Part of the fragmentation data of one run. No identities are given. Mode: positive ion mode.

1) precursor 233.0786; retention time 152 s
strong, > 50 % at m/z 233.0820.
medium, 10–50 % at m/z 85.0282, 87.1030, 105.0359, 162.9623, 174.1076, 184.1196, 188.1108, 203.0789, 205.0405.

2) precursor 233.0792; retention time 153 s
strong, > 50 % at m/z 233.0803.
medium, 10–50 % at m/z 86.0963, 100.0714, 105.0346, 143.0404, 156.0436, 163.0289, 174.1117, 179.0036, 191.1113.

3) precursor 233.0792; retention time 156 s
strong, > 50 % at m/z 233.0800.
medium, 10–50 % at m/z 159.0594, 177.0542, 186.1497.
weak, ≤ 10 % at m/z 77.0405, 96.0461, 153.0304, 164.0662, 171.0964, 196.0981.

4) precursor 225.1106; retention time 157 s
strong, > 50 % at m/z 225.1109.
medium, 10–50 % at m/z 209.1161.
weak, ≤ 10 % at m/z 93.0718, 95.0879, 105.0068, 109.1031, 133.1068, 144.1018, 182.1188, 195.0696.

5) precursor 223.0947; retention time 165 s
strong, > 50 % at m/z 223.0950.
weak, ≤ 10 % at m/z 79.0537, 95.0840, 99.0454, 121.0811, 137.0968, 163.1327, 193.1001, 207.1361, 211.0547.

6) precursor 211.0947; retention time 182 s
strong, > 50 % at m/z 149.0599, 211.0925.
medium, 10–50 % at m/z 95.0529, 99.0426, 105.0335, 150.0613.
weak, ≤ 10 % at m/z 82.0718, 93.0738, 164.1539, 165.1336.

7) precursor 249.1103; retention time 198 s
strong, > 50 % at m/z 249.1116.
weak, ≤ 10 % at m/z 83.0153, 83.0488, 160.0634, 168.0529, 196.0766, 219.1048, 220.0850, 227.1067, 236.1155.

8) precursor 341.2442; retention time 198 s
strong, > 50 % at m/z 163.0743, 323.2345.
medium, 10–50 % at m/z 122.0977, 149.0985, 168.1005, 186.1113, 190.1609, 305.2184, 339.2108, 341.2432.

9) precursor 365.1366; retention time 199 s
strong, > 50 % at m/z 365.1398.
medium, 10–50 % at m/z 93.0693, 99.0419, 123.0382, 167.1060, 307.1549, 363.1786, 363.2155.
weak, ≤ 10 % at m/z 127.0566, 249.1101.

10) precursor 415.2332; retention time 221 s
strong, > 50 % at m/z 125.0972, 189.1129, 415.2355.
medium, 10–50 % at m/z 81.0699, 83.0848, 97.1004, 171.1015, 227.1300, 397.2240.
weak, ≤ 10 % at m/z 107.0866.

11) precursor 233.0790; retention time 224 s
strong, > 50 % at m/z 233.0787.
medium, 10–50 % at m/z 84.9589, 125.0516, 133.0697, 188.0873, 191.0396, 199.1353, 209.0638, 210.1004, 217.1457.

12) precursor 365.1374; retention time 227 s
strong, > 50 % at m/z 365.1340.
medium, 10–50 % at m/z 363.2249.
weak, ≤ 10 % at m/z 123.0433, 123.0774, 172.0758, 189.0981, 203.0783, 216.1740, 299.9868, 322.0508.

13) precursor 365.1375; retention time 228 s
strong, > 50 % at m/z 365.1387.
medium, 10–50 % at m/z 363.2060.
weak, ≤ 10 % at m/z 84.0799, 151.0767, 197.0086, 216.1738, 271.1360, 317.1318, 318.1597, 363.2490.

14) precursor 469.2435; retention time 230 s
strong, > 50 % at m/z 469.2424.
medium, 10–50 % at m/z 467.2659.
weak, ≤ 10 % at m/z 95.0816, 123.0716, 125.0958, 128.1426, 133.1024, 195.1003, 197.0174, 281.1331.

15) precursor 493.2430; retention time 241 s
strong, > 50 % at m/z 493.2448.
medium, 10–50 % at m/z 83.0472, 357.2847, 490.3322, 491.2679.
weak, ≤ 10 % at m/z 119.0793, 165.0904, 183.1109, 227.0647, 397.2592.

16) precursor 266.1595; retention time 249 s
strong, > 50 % at m/z 89.0232, 95.0495, 113.0868, 120.0478, 135.0808, 137.0061, 174.0875, 182.0824, 196.1010, 219.1452.

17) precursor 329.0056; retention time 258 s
strong, > 50 % at m/z 98.9845.
medium, 10–50 % at m/z 149.0592, 174.9936.
weak, ≤ 10 % at m/z 121.0988, 265.2208.

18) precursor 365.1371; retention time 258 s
strong, > 50 % at m/z 365.1386.
medium, 10–50 % at m/z 85.0285, 93.0686, 298.1526, 326.1342.
weak, ≤ 10 % at m/z 109.9997, 211.0714, 280.1200, 313.1497, 363.1796.

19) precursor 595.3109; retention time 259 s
strong, > 50 % at m/z 595.3105.
medium, 10–50 % at m/z 125.0973.
weak, ≤ 10 % at m/z 123.0812, 209.0732, 247.1427, 409.2202, 555.2611, 592.4245, 593.3198, 593.3743.

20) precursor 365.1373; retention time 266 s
strong, > 50 % at m/z 365.1358.
medium, 10–50 % at m/z 77.0072, 83.0508, 139.0077.
weak, ≤ 10 % at m/z 85.0289, 95.0142, 135.0236, 153.0901, 211.1387, 302.1323.

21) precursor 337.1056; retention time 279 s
strong, > 50 % at m/z 335.2204, 337.1081.

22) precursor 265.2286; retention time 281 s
strong, > 50 % at m/z 265.2277.
medium, 10–50 % at m/z 86.0943, 206.1906.
weak, ≤ 10 % at m/z 80.0484, 95.0844, 109.0634, 120.0795, 128.1084, 135.1084, 192.1807.

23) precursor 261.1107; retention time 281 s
strong, > 50 % at m/z 261.1075.
medium, 10–50 % at m/z 95.0878, 97.1000, 126.1020, 132.0169, 145.0130, 147.0016, 203.0633, 214.8173, 225.0735.

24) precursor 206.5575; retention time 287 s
strong, > 50 % at m/z 105.0342.
medium, 10–50 % at m/z 77.0385, 106.0358, 117.0010, 179.0015, 197.0107.
weak, ≤ 10 % at m/z 95.0475, 118.9808, 160.9904, 195.0471.

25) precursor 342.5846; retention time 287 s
strong, > 50 % at m/z 105.0337, 149.0598.
medium, 10–50 % at m/z 77.0386, 283.0271.
weak, ≤ 10 % at m/z 106.0369, 150.0624, 150.9826, 238.9974, 265.0167, 284.0313.

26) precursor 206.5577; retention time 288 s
strong, > 50 % at m/z 105.0339.
medium, 10–50 % at m/z 77.0392, 160.9892, 178.9994, 197.0136.
weak, ≤ 10 % at m/z 106.0375, 117.0011, 147.9849, 169.1074, 195.0502.

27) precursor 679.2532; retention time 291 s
strong, > 50 % at m/z 337.1039, 365.1367.
medium, 10–50 % at m/z 338.1146, 366.1384, 367.2444, 619.2284, 677.3906.
weak, ≤ 10 % at m/z 160.9874, 179.0016, 620.2438.

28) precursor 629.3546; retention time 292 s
strong, > 50 % at m/z 227.1297, 337.1079.
medium, 10–50 % at m/z 122.0946, 151.1167, 163.1131, 267.0907, 317.2138, 338.1095, 471.2065, 575.3126.

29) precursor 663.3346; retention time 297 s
strong, > 50 % at m/z 337.1025, 663.3372.
medium, 10–50 % at m/z 249.1049, 283.0847, 337.2082, 338.1068, 349.1894, 355.2151, 399.2544, 661.3989.

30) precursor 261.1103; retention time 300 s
strong, > 50 % at m/z 261.1122.
medium, 10–50 % at m/z 145.0979, 148.1088, 182.0851, 182.9949, 204.1456, 208.0526, 208.1452, 210.9593, 255.8489.

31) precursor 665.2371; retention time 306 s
strong, > 50 % at m/z 337.1062, 351.1221.
medium, 10–50 % at m/z 338.1066, 352.1264.
weak, ≤ 10 % at m/z 89.0592, 197.0461, 337.0489, 339.2919, 347.2095, 663.3561.

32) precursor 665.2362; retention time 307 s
strong, > 50 % at m/z 337.1059, 351.1204.
medium, 10–50 % at m/z 338.1053, 352.1253.
weak, ≤ 10 % at m/z 89.0614, 162.1011, 663.3882.

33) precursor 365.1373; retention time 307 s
strong, > 50 % at m/z 365.1389.
medium, 10–50 % at m/z 363.2526.
weak, ≤ 10 % at m/z 149.0594, 163.1091, 177.0871, 206.0940, 252.1550, 285.1430, 318.2731, 363.2184.

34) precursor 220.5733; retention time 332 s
strong, > 50 % at m/z 105.0333.
medium, 10–50 % at m/z 81.0332, 106.0350, 163.0773, 178.9967, 197.0124, 215.0228.
weak, ≤ 10 % at m/z 117.0030, 146.1070, 160.9877.

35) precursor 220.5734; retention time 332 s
strong, > 50 % at m/z 105.0332.
medium, 10–50 % at m/z 160.9888, 163.0743, 179.0032, 197.0128, 215.0273.
weak, ≤ 10 % at m/z 77.0368, 150.9866, 200.9875, 209.0637.

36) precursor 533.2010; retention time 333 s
strong, > 50 % at m/z 362.1286.
medium, 10–50 % at m/z 105.0337, 163.0762, 301.1093, 363.1318, 503.1382.
weak, ≤ 10 % at m/z 160.9911, 179.0020, 197.0117, 215.0233.

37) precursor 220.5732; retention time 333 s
strong, > 50 % at m/z 105.0333.
medium, 10–50 % at m/z 77.0391, 106.0369, 160.9915, 163.0769, 179.0084, 197.0123, 215.0222.
weak, ≤ 10 % at m/z 95.0490, 214.9894.

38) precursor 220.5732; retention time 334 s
strong, > 50 % at m/z 105.0340.
medium, 10–50 % at m/z 77.0406, 116.9971, 160.9925, 163.0737, 179.0047, 197.0124, 209.0668, 215.0238.
weak, ≤ 10 % at m/z 193.0646.

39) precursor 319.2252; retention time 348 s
strong, > 50 % at m/z 319.2291.
medium, 10–50 % at m/z 89.0617, 149.0636, 151.0957.
weak, ≤ 10 % at m/z 85.1024, 157.0559, 163.1111, 205.0345, 266.0674, 293.1638.

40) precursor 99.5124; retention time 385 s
strong, > 50 % at m/z 97.0113.
medium, 10–50 % at m/z 77.9982, 87.0029, 88.0036, 89.0023, 97.0331.

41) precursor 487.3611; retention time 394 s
strong, > 50 % at m/z 487.3626.
medium, 10–50 % at m/z 485.1076.
weak, ≤ 10 % at m/z 91.0564, 119.0873, 159.1223, 161.1361, 187.1125, 233.1168, 469.3454, 485.3201.

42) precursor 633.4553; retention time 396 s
strong, > 50 % at m/z 633.4558.
medium, 10–50 % at m/z 630.2429.
weak, ≤ 10 % at m/z 121.1000, 171.0819, 333.1865, 426.3519, 518.3644, 600.2681, 630.4255, 631.4305.

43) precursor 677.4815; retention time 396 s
strong, > 50 % at m/z 677.4829.
medium, 10–50 % at m/z 337.1067, 365.1379.
weak, ≤ 10 % at m/z 85.1013, 137.1308, 145.1747, 149.0591, 456.3787, 639.4478, 675.4463.

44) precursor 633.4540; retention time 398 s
strong, > 50 % at m/z 633.4584.
weak, ≤ 10 % at m/z 109.0959, 118.0845, 133.0826, 256.2475, 307.2423, 630.2769, 630.4045, 631.2487, 631.4414.

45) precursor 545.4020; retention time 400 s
strong, > 50 % at m/z 545.4044.
medium, 10–50 % at m/z 525.3760.
weak, ≤ 10 % at m/z 138.1353, 169.0927, 185.1323, 217.1694, 227.1292, 233.0875, 523.1768, 542.3893.

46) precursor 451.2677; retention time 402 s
strong, > 50 % at m/z 451.2690.
medium, 10–50 % at m/z 85.1006, 95.0857, 143.0699, 145.1020, 239.1465, 302.2627, 449.3110.
weak, ≤ 10 % at m/z 149.0604, 157.0991.

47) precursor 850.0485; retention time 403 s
strong, > 50 % at m/z 808.0019.
medium, 10–50 % at m/z 175.9878, 675.9833, 809.0063, 850.0549.
weak, ≤ 10 % at m/z 213.0405, 234.9695, 245.9357, 563.9656, 655.9725.

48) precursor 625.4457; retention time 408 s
strong, > 50 % at m/z 622.0325.
medium, 10–50 % at m/z 199.1493, 247.9321, 437.3471, 623.0302, 625.4460.
weak, ≤ 10 % at m/z 121.0998, 229.9270, 413.9809, 438.3402.

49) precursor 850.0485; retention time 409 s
strong, > 50 % at m/z 808.0052.
medium, 10–50 % at m/z 809.0054.
weak, ≤ 10 % at m/z 99.0439, 187.0039, 212.9166, 234.9670, 366.1471, 635.9804, 675.9963, 847.5312.

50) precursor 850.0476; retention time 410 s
strong, > 50 % at m/z 807.9986.
medium, 10–50 % at m/z 245.9384, 675.9736, 809.0081.
weak, ≤ 10 % at m/z 181.0953, 183.9513, 246.9242, 398.3124, 655.9683, 850.0579.

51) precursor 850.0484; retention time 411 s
strong, > 50 % at m/z 808.0037.
medium, 10–50 % at m/z 675.9810, 809.0067, 850.0404.
weak, ≤ 10 % at m/z 245.9361, 248.9220, 297.9297, 318.9215, 655.9993, 847.5208.

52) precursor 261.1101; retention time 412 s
strong, > 50 % at m/z 261.1119.
medium, 10–50 % at m/z 135.0128, 141.0143, 188.0737, 215.8918.
weak, ≤ 10 % at m/z 123.1145, 140.9775, 219.1116, 220.8699, 230.8976.

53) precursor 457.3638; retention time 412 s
strong, > 50 % at m/z 439.3568, 455.3543.
medium, 10–50 % at m/z 121.1016, 161.1339, 175.1453, 193.1592, 215.1411, 253.1971, 421.3475, 422.3465.

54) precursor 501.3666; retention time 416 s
strong, > 50 % at m/z 501.3626.
weak, ≤ 10 % at m/z 95.0841, 107.0866, 137.1346, 189.1585, 195.0163, 313.2935, 397.3291, 498.3559, 499.3617.

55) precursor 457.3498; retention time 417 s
strong, > 50 % at m/z 457.3501.
medium, 10–50 % at m/z 95.0853.
weak, ≤ 10 % at m/z 119.0842, 123.0407, 137.1017, 149.1330, 159.1185, 161.1374, 191.1779, 199.1119.

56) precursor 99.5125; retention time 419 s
strong, > 50 % at m/z 97.0101.
medium, 10–50 % at m/z 88.0031, 89.0026, 98.0064.
weak, ≤ 10 % at m/z 78.9979, 79.9978, 83.9980, 93.0018, 94.9429, 96.0100.

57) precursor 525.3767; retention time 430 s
strong, > 50 % at m/z 525.3765.
medium, 10–50 % at m/z 522.3194.
weak, ≤ 10 % at m/z 107.0857, 109.0678, 129.0639, 133.1029, 322.9958, 504.8852, 506.1807, 523.3883.

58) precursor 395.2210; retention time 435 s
strong, > 50 % at m/z 331.1779, 349.1898, 367.2040.
medium, 10–50 % at m/z 116.9727, 126.9760, 174.9925, 184.9860, 189.0061, 313.1680, 369.2021.

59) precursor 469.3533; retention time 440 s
strong, > 50 % at m/z 469.3476.
medium, 10–50 % at m/z 83.0871, 93.0705, 95.0520, 95.0839, 121.0993, 157.0850, 175.1013, 318.2422, 425.3393.

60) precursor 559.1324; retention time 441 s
strong, > 50 % at m/z 559.1356.
medium, 10–50 % at m/z 165.0941, 357.0719.
weak, ≤ 10 % at m/z 107.0884, 143.0863, 149.1028, 225.0489, 239.0672, 245.0643, 261.0844.

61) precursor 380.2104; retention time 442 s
strong, > 50 % at m/z 130.9997, 174.9873, 185.0104, 189.0114, 203.0224, 337.1670, 339.1833, 357.1882.
medium, 10–50 % at m/z 143.0032, 199.0274.

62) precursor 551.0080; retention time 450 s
strong, > 50 % at m/z 549.3791.
medium, 10–50 % at m/z 162.9739, 197.0643, 229.9252, 230.0094, 282.0876, 411.9349, 527.9845, 548.3642, 548.4041.

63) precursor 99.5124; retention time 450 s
strong, > 50 % at m/z 97.0107.
medium, 10–50 % at m/z 78.9991, 83.9970, 88.0049, 98.0088.
weak, ≤ 10 % at m/z 76.9270, 84.9936, 89.0028, 92.9408, 96.0085.

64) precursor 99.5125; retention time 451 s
strong, > 50 % at m/z 88.0044, 97.0091.
medium, 10–50 % at m/z 78.9998.
weak, ≤ 10 % at m/z 79.9975, 86.9421, 90.0056, 92.9471.

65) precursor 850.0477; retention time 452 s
strong, > 50 % at m/z 808.0038.
medium, 10–50 % at m/z 246.9224, 563.9705, 675.9770, 809.0018.
weak, ≤ 10 % at m/z 167.9378, 175.9882, 227.9267, 228.9077, 245.9363.

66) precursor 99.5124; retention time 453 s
strong, > 50 % at m/z 88.0042, 97.0094.
medium, 10–50 % at m/z 89.0023, 98.0059.
weak, ≤ 10 % at m/z 78.9992, 83.9959, 84.9473, 87.9750, 96.9865.

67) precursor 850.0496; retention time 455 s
strong, > 50 % at m/z 808.0017.
medium, 10–50 % at m/z 245.9353, 675.9702, 809.0032.
weak, ≤ 10 % at m/z 175.9869, 227.9255, 319.9307, 543.9569, 563.9632, 850.0490.

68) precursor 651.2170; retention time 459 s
strong, > 50 % at m/z 337.1057.
medium, 10–50 % at m/z 117.0917, 338.1067.
weak, ≤ 10 % at m/z 108.0861, 115.0697, 175.1312, 215.1413, 233.1733, 443.3581, 649.4419.

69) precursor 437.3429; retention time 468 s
strong, > 50 % at m/z 437.3461.
medium, 10–50 % at m/z 97.1044, 107.0861, 109.0980, 121.1015, 135.1154, 149.0995, 173.1340, 189.1602, 287.2323.

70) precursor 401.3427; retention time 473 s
strong, > 50 % at m/z 401.3383.
medium, 10–50 % at m/z 116.0719, 135.0844, 162.1302, 163.0742, 175.1142, 197.0771, 291.2819, 370.8556, 384.3228.

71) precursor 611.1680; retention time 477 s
strong, > 50 % at m/z 355.0735.
medium, 10–50 % at m/z 209.0132, 223.0638, 225.0439, 267.0015, 285.0135, 299.0588, 356.0773, 371.1049, 372.1071.

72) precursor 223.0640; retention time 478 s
strong, > 50 % at m/z 177.9636, 191.0007, 200.9728, 207.0357, 209.0142.
medium, 10–50 % at m/z 83.9296, 114.9533, 155.9722, 164.9478, 174.9977.

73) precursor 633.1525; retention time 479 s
strong, > 50 % at m/z 633.1547.
weak, ≤ 10 % at m/z 178.0844, 223.0691, 225.0278, 357.0731, 361.0274, 373.0977, 611.4396, 629.4428, 631.4780.

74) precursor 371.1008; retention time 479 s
strong, > 50 % at m/z 285.0107, 355.0741.
medium, 10–50 % at m/z 77.0038, 267.0021, 302.9221, 303.0135, 313.3065, 317.2063, 349.3234, 351.3201.

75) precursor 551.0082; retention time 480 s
strong, > 50 % at m/z 115.9675, 169.0573, 229.9229, 269.8674, 279.1576, 415.9781, 527.9954, 528.4980, 537.0042, 537.9925.

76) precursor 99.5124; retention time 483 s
strong, > 50 % at m/z 97.0094.
medium, 10–50 % at m/z 78.9985, 88.0036, 89.0004, 98.0069.
weak, ≤ 10 % at m/z 84.9447, 92.9458, 97.0702.

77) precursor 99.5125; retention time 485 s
strong, > 50 % at m/z 88.0042, 97.0101.
medium, 10–50 % at m/z 78.9978, 89.0031, 98.0072.
weak, ≤ 10 % at m/z 87.9846.

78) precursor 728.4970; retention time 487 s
strong, > 50 % at m/z 728.4981.
medium, 10–50 % at m/z 184.0746.
weak, ≤ 10 % at m/z 84.0841, 117.0887, 176.1341, 177.0189, 302.0665, 561.3761, 592.3163, 697.4520.

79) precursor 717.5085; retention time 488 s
strong, > 50 % at m/z 282.2778, 306.2784.
medium, 10–50 % at m/z 117.0904, 157.1252, 186.1244, 215.1411, 389.2476, 447.2897, 448.2919, 563.3792.

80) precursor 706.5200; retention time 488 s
strong, > 50 % at m/z 184.0730.
medium, 10–50 % at m/z 87.0423, 108.0872, 117.0900, 183.1089, 233.1755, 270.2780, 309.2225, 542.5237, 622.0227.

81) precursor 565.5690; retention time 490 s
strong, > 50 % at m/z 282.2802, 310.3113, 565.5724.
medium, 10–50 % at m/z 281.2972, 283.2830, 299.3049, 309.3260, 311.3126, 327.3377.
weak, ≤ 10 % at m/z 300.3095.

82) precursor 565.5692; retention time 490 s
strong, > 50 % at m/z 282.2819, 310.3136, 565.5718.
medium, 10–50 % at m/z 281.2953, 283.2881, 299.3060, 309.3264, 311.3156, 327.3424.
weak, ≤ 10 % at m/z 121.1031.

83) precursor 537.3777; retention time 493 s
strong, > 50 % at m/z 537.3776.
medium, 10–50 % at m/z 281.2969, 282.2790, 383.3755.
weak, ≤ 10 % at m/z 170.8241, 225.1089, 287.1483, 306.1328, 313.1996, 441.2209.

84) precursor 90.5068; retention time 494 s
strong, > 50 % at m/z 88.0049.
medium, 10–50 % at m/z 78.9989, 89.0003.

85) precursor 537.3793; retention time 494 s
strong, > 50 % at m/z 537.3751.
medium, 10–50 % at m/z 282.2807.
weak, ≤ 10 % at m/z 95.0861, 101.0659, 125.1474, 279.0721, 299.3018, 418.2609, 477.2593, 534.4659.

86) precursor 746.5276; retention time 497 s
strong, > 50 % at m/z 175.1346, 186.1247, 233.1742, 505.3408, 563.3726, 621.4299, 679.4579.
medium, 10–50 % at m/z 81.0717, 237.1159, 447.2921.

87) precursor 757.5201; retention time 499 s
strong, > 50 % at m/z 757.5168.
medium, 10–50 % at m/z 184.0726.
weak, ≤ 10 % at m/z 99.0834, 117.0908, 125.0015, 215.1445, 220.9386, 239.1800, 415.2295, 619.4026.

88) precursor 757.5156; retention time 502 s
strong, > 50 % at m/z 757.5155.
medium, 10–50 % at m/z 184.0739.
weak, ≤ 10 % at m/z 117.0908, 163.1517, 261.1469, 291.2425, 313.0575, 451.3870, 483.3552, 755.6013.

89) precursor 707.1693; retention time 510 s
strong, > 50 % at m/z 707.1717.
medium, 10–50 % at m/z 184.0764, 281.0547, 300.0667, 365.1407, 373.0950, 431.0917, 579.9871, 705.4897.
weak, ≤ 10 % at m/z 225.0537.

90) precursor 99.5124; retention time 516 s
strong, > 50 % at m/z 97.0088.
medium, 10–50 % at m/z 78.9981, 88.0044, 89.0023, 98.0079.
weak, ≤ 10 % at m/z 79.9959, 80.9989, 83.9981, 87.9768, 97.1300.

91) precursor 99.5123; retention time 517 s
strong, > 50 % at m/z 88.0038, 97.0083.
medium, 10–50 % at m/z 78.9986, 83.9967, 98.0066.
weak, ≤ 10 % at m/z 93.0046, 97.9817.

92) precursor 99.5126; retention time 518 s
strong, > 50 % at m/z 88.0045, 97.0100.
weak, ≤ 10 % at m/z 83.9958, 89.0026, 93.0031, 97.9938, 98.0078.

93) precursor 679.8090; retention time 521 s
strong, > 50 % at m/z 117.0923, 157.1253, 186.1234, 337.0996, 365.1364, 409.2678, 438.2880, 447.2910.
medium, 10–50 % at m/z 438.7914, 525.3521.

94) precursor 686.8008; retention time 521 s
strong, > 50 % at m/z 686.8036.
medium, 10–50 % at m/z 99.0443, 101.0981, 117.0922, 175.1354, 290.1668, 309.1027, 349.2670, 445.2737, 684.6621.

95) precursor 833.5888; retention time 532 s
strong, > 50 % at m/z 81.0304, 157.1041, 175.1326, 186.1281, 505.3345, 563.3781.
medium, 10–50 % at m/z 117.0890, 233.1771, 331.2088, 389.2494.

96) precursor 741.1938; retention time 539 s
strong, > 50 % at m/z 299.0619.
medium, 10–50 % at m/z 167.0550, 225.0441, 262.2551, 281.0531, 300.0676, 359.0283, 360.0281, 415.0400, 429.0873.

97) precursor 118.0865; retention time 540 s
strong, > 50 % at m/z 76.9334, 118.0881.
medium, 10–50 % at m/z 94.9449.
weak, ≤ 10 % at m/z 77.0033, 78.9271, 98.9592, 101.0585, 104.0176.

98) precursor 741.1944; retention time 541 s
strong, > 50 % at m/z 299.0634.
medium, 10–50 % at m/z 149.0465, 167.0554, 239.0980, 281.0516, 300.0624, 359.0339, 415.0362, 429.0889, 503.1068.

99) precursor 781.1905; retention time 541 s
strong, > 50 % at m/z 693.9901, 736.0325, 781.1865.
medium, 10–50 % at m/z 117.0908, 225.9318, 267.0014, 355.0745, 371.1025, 372.0969, 694.9927.

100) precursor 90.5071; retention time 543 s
strong, > 50 % at m/z 88.0052, 89.0045.
medium, 10–50 % at m/z 84.9445, 88.1392, 88.1609, 88.5043.

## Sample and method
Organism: Homo sapiens
Mass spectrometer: maXis
Study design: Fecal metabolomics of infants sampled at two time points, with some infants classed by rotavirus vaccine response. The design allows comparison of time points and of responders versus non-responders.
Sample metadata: material: stool; extract: ethanol extraction; recent antibiotic use: <1 month
Data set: CMI - UVA Fecal Metabolomics 10.11.2018
Keywords: CMI, GNPS, Fecal, Metabolomics
